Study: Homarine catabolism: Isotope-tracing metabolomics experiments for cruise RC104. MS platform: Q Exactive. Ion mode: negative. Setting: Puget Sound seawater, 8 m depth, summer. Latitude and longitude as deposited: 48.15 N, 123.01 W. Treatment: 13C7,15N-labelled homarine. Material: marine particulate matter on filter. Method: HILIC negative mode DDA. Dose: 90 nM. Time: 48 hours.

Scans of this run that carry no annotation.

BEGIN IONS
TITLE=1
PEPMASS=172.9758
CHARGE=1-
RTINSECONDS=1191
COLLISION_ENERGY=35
132.9832 100
172.9759 87
74.9925 48
154.9587 26
131.0815 24
90.9701 12
146.0349 10
132.0556 9
91.0289 6
65.0132 6
119.0239 6
154.9470 6
133.9838 4
131.0352 3
146.0713 3
106.0397 3
105.0445 3
81.0445 3
67.0288 2
END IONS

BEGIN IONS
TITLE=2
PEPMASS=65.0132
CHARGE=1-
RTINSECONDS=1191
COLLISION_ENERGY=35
65.0132 100
64.0054 3
END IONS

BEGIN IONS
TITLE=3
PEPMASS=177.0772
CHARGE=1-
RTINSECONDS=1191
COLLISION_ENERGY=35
136.9390 100
177.0773 20
150.9585 14
150.0666 12
82.0398 11
106.0399 10
108.0554 8
65.0134 7
136.9784 6
135.0553 6
76.9901 6
135.0666 6
134.0716 5
136.0507 5
120.0556 4
150.0303 4
65.9973 4
154.9806 4
134.0349 4
135.0189 4
137.9397 3
154.9492 3
END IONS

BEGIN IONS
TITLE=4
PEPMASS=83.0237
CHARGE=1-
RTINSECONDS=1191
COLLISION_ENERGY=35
83.0238 100
65.0133 2
68.0004 1
65.9973 1
END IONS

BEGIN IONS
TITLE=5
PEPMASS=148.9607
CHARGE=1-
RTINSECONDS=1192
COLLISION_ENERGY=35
148.9608 100
74.9925 62
106.0398 4
90.9701 2
END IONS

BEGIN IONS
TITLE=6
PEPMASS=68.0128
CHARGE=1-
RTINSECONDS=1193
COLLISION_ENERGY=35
68.0130 100
50.0024 37
65.9973 3
END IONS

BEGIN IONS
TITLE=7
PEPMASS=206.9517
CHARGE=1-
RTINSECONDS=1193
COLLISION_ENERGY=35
206.9520 100
132.9834 6
74.9927 2
148.9612 1
END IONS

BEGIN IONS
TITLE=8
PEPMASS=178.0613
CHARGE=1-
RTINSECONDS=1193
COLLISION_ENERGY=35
137.9395 100
61.9872 57
138.9359 46
136.0507 43
178.0613 25
81.0444 20
82.0397 15
119.0238 15
107.0236 15
100.8980 13
72.9646 12
58.9184 11
END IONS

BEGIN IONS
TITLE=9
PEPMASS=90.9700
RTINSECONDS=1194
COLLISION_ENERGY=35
90.9701 100
74.9895 12
50.0024 10
64.0179 2
59.9661 1
END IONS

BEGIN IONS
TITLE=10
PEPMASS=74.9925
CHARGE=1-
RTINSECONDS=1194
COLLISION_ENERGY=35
74.9925 100
END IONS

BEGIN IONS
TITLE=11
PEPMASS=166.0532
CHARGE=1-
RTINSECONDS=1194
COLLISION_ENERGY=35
166.0535 100
79.9561 46
124.0506 9
97.0396 6
82.0398 5
81.0446 5
139.0502 3
80.9640 3
65.0133 3
123.0551 3
67.0289 2
109.0395 2
125.0346 2
108.0555 2
74.9927 2
123.0667 2
76.0350 1
90.9698 1
END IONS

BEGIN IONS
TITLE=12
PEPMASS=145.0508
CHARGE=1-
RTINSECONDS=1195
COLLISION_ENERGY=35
118.0399 100
145.0510 44
77.0132 9
65.0131 8
64.0180 6
100.9248 6
101.0596 5
65.0416 4
69.9289 3
114.0783 3
55.0819 3
END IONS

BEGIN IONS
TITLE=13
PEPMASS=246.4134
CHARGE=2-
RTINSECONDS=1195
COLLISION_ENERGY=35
74.9925 100
264.9426 78
206.9521 63
233.4238 53
233.9223 43
232.9231 40
224.9474 39
272.9236 32
206.9367 31
180.9573 28
241.9402 27
221.1381 25
219.9340 24
290.9223 22
255.4296 18
140.9645 17
338.8954 16
242.4404 15
242.9401 13
254.9299 12
246.4143 12
308.9324 11
END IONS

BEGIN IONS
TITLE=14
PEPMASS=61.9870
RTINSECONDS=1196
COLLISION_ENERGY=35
61.9871 100
61.9952 42
60.9919 1
END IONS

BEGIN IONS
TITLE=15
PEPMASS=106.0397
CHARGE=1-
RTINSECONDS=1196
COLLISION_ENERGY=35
106.0398 100
65.0133 15
64.0180 12
79.0290 1
END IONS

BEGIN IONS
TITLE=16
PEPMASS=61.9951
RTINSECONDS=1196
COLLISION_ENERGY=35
61.9871 100
61.9952 42
60.9919 1
END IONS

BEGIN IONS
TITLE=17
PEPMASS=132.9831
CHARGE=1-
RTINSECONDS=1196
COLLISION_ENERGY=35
132.9832 100
74.9925 9
91.0289 5
65.0133 4
93.0000 4
106.0398 4
92.0323 1
92.0242 1
82.0397 1
67.0290 1
105.0448 1
END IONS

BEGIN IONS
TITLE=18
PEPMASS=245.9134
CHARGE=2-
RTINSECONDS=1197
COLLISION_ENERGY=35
232.9234 100
74.9926 72
219.9338 48
241.9403 38
254.9305 38
233.4234 32
338.8956 24
228.9498 23
228.4516 20
219.9449 17
242.4401 17
245.9126 16
232.9344 15
255.4292 12
254.4310 10
75.9933 10
241.4406 9
348.6655 8
396.9101 8
221.9434 8
267.9210 8
76.9900 8
END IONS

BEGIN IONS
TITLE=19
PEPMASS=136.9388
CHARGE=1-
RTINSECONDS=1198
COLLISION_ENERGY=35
136.9390 100
78.9578 6
67.0289 3
93.0332 3
109.0393 2
68.0127 1
110.0346 1
134.8206 1
54.0593 1
117.1274 1
END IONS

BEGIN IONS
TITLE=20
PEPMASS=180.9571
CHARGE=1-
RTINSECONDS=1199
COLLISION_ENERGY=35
74.9925 100
140.9645 45
158.9752 15
180.9573 6
154.0400 3
82.0397 2
75.9933 2
END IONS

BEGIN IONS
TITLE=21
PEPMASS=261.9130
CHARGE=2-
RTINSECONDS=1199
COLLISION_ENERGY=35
257.9286 100
261.9142 52
270.9185 50
258.4295 46
74.9924 35
244.9390 34
235.9335 34
217.1301 31
271.4191 24
245.4395 18
249.4237 16
236.4340 14
217.1428 14
60.9919 14
222.4437 13
379.1660 12
270.9037 11
224.9429 10
248.9239 10
258.4428 9
428.8853 9
62.8860 9
END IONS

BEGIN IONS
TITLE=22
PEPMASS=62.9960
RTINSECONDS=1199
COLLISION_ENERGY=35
62.9961 100
60.9918 1
END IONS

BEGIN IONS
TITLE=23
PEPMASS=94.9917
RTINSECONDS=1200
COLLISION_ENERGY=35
76.9688 100
94.9917 81
68.0130 2
END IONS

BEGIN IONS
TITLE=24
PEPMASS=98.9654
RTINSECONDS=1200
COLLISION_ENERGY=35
98.9628 100
81.9518 20
71.0124 17
57.0334 12
81.9428 11
68.9141 11
END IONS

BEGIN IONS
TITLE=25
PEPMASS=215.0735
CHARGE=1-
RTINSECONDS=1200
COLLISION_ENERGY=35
215.0735 100
148.9609 25
66.9648 21
149.1154 13
65.9570 11
147.0998 8
174.9402 6
144.0079 5
143.9999 4
192.9509 4
142.9963 4
74.9925 3
93.0526 3
132.9833 3
92.0494 3
138.0385 3
159.0108 2
158.0074 2
139.0420 2
188.9530 2
149.9617 1
171.0188 1
END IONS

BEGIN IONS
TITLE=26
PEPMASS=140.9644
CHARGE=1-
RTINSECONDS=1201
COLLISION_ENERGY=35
74.9925 100
63.9612 4
END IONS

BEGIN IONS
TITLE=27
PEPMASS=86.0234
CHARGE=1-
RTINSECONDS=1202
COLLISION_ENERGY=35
86.0235 100
69.3085 6
72.3452 5
66.6505 5
79.1078 5
75.5269 5
73.0653 5
72.3079 4
75.5815 4
69.2656 4
71.5915 4
70.8275 4
52.1182 4
80.1397 4
END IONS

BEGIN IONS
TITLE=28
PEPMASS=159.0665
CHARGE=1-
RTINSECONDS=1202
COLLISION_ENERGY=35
106.0398 100
78.9176 98
159.0667 86
74.9925 79
132.0556 59
65.0133 58
118.0399 33
119.0478 26
76.9901 17
93.0527 15
91.0289 14
118.9410 14
89.0132 11
90.0085 10
133.0508 9
116.0243 8
132.0193 8
133.0398 6
105.0446 6
132.9832 6
81.0446 5
135.9817 5
END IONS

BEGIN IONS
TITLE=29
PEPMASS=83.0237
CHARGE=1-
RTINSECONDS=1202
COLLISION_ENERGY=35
83.0238 100
65.0132 2
END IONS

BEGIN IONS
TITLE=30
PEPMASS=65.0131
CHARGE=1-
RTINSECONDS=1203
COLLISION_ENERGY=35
65.0132 100
64.0054 2
END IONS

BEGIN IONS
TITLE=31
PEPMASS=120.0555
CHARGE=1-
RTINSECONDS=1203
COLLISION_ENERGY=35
120.0555 100
94.9917 11
79.0289 3
65.0133 3
105.0321 2
93.0081 2
65.9973 2
92.0241 2
61.9871 1
53.0456 1
END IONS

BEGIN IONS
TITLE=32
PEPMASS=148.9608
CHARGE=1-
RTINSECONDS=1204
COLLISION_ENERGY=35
148.9608 100
74.9925 55
106.0397 5
75.9932 1
END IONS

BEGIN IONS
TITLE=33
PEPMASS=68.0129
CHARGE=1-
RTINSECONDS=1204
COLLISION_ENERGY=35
68.0129 100
50.0024 37
65.9973 3
END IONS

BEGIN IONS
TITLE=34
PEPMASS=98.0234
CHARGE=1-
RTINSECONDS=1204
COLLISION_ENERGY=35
98.0235 100
80.0243 3
70.0286 2
80.1145 2
66.0085 2
66.9430 2
END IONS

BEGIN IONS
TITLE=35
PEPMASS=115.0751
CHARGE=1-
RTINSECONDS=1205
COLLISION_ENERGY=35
115.0752 100
74.9926 50
73.0395 23
71.0490 20
89.0134 8
59.0126 7
65.0132 7
71.0126 7
97.0282 7
64.9859 5
69.0307 4
END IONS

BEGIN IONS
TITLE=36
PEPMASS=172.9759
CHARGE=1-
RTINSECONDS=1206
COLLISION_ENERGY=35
132.9832 100
172.9760 91
74.9925 48
154.9588 29
90.9701 12
132.0556 9
131.0816 9
146.0351 6
65.0133 6
91.0289 5
119.0240 4
154.9474 4
146.0713 3
133.9839 2
106.0398 2
67.0289 2
END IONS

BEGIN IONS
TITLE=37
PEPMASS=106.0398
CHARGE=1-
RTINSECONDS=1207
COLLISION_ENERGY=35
106.0398 100
65.0133 17
64.0180 11
73.0601 1
72.9808 1
69.9664 1
END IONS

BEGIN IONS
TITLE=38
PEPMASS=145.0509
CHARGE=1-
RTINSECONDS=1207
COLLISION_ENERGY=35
118.0399 100
145.0509 40
77.0131 11
65.0132 6
64.0180 5
83.0488 3
END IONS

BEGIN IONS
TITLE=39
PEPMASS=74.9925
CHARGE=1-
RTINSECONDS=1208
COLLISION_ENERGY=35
74.9925 100
END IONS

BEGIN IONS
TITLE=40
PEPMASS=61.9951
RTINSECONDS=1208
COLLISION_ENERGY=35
61.9871 100
61.9952 43
60.9919 1
END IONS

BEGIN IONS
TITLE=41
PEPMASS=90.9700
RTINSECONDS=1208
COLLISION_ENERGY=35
90.9701 100
50.0024 11
74.9895 11
64.0180 2
81.1091 1
59.9661 1
73.0522 1
55.0307 1
END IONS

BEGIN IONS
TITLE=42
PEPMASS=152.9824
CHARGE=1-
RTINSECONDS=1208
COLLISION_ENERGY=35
152.9826 100
74.9926 5
78.9579 5
134.9595 4
111.0553 2
82.0397 2
111.0187 2
67.0289 2
110.0235 1
94.9916 1
81.0445 1
58.0286 1
82.0285 1
86.0234 1
58.9633 1
134.9720 1
57.8968 1
END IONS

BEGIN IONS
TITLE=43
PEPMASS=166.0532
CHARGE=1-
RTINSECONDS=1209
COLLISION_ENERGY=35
166.0536 100
79.9561 52
124.0502 11
97.0395 9
82.0398 6
81.0446 5
125.0346 3
80.9640 3
67.0289 3
139.0503 3
109.0398 3
74.9926 3
150.0079 3
58.0286 2
65.0133 2
95.0237 2
90.0088 2
83.0432 2
65.9973 2
136.0515 2
124.0870 2
69.9153 2
END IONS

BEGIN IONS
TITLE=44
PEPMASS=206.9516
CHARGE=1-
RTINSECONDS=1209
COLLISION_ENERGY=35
206.9518 100
132.9832 7
74.9926 2
148.9606 1
END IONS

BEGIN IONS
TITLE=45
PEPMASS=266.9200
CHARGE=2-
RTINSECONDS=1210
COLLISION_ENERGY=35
284.9421 100
292.9205 82
74.9925 42
310.9302 40
240.9458 33
275.9261 31
253.9319 21
226.9223 16
253.9184 16
200.9524 15
318.8992 14
61.1820 13
219.8489 12
275.4286 12
99.8926 12
182.2751 12
195.2465 11
95.1260 11
97.2578 11
58.6993 11
169.9538 11
149.4320 11
END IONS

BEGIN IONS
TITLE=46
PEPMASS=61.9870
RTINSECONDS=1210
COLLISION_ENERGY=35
61.9871 100
61.9952 43
60.9919 1
END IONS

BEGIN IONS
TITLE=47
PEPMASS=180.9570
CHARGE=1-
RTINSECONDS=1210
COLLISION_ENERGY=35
74.9925 100
140.9645 48
158.9752 14
180.9568 3
75.9933 3
154.0403 2
END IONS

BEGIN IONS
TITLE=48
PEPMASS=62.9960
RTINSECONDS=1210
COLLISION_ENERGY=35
62.9961 100
END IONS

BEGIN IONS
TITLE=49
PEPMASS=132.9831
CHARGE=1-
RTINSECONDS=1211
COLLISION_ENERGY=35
132.9832 100
74.9925 8
93.0001 4
91.0289 3
106.0398 3
65.0133 2
67.0290 1
92.0241 1
82.0399 1
105.0445 1
64.0179 1
92.0323 1
END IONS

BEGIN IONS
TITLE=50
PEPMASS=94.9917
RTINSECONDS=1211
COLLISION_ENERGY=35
76.9688 100
94.9917 79
END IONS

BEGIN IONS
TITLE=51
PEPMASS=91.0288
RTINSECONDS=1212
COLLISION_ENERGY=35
91.0289 100
50.0024 22
74.9896 20
64.0181 5
65.0133 3
59.9661 2
88.9594 1
END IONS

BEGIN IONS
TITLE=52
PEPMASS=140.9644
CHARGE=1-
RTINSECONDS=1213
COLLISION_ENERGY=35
74.9925 100
63.9612 4
140.9644 2
75.9933 2
END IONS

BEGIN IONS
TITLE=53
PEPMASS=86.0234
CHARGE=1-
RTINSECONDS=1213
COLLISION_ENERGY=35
86.0235 100
72.4762 4
56.4123 4
69.4256 4
59.5089 4
75.7351 4
56.6080 4
63.0444 3
END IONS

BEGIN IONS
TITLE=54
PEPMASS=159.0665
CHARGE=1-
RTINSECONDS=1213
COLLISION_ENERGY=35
78.9176 100
106.0398 86
159.0667 70
74.9925 63
132.0556 51
65.0132 49
118.0398 26
119.0476 16
76.9901 15
91.0289 14
118.9410 11
93.0525 11
133.0507 9
133.0397 8
144.0430 7
89.0131 7
132.9833 7
90.0085 7
116.0242 6
132.0192 6
151.0375 5
66.0084 5
END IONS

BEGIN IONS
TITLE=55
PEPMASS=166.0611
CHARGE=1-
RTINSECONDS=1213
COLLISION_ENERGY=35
79.9561 100
124.0506 18
97.0395 13
82.0398 11
81.0446 11
139.0503 8
74.9926 7
83.0239 7
109.0395 6
80.9640 5
58.0286 5
150.0079 5
65.0133 4
68.9945 4
125.0348 4
123.0553 4
65.9974 4
53.0023 3
83.0105 3
72.9163 3
106.9546 3
100.9764 3
END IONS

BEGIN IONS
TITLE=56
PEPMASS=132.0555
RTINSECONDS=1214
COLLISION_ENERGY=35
91.0289 100
132.0556 97
67.0289 64
105.0445 32
81.0445 19
65.0133 16
74.9926 11
64.0180 6
50.0024 4
90.0337 4
90.0166 3
58.0287 3
93.0001 3
130.0401 3
89.0132 2
END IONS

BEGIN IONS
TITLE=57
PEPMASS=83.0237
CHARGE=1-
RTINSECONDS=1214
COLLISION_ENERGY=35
83.0238 100
65.0133 1
56.0004 1
END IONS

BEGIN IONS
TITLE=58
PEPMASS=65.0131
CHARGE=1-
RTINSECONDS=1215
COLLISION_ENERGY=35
65.0133 100
64.0055 2
END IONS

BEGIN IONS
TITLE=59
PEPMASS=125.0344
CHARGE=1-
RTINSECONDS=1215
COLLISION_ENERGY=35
125.0347 100
67.0289 68
65.9973 37
58.0286 25
58.0727 21
82.0286 18
86.9442 18
END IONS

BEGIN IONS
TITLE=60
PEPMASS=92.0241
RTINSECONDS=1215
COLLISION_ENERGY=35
65.0133 100
92.0241 59
50.0024 7
64.0180 2
END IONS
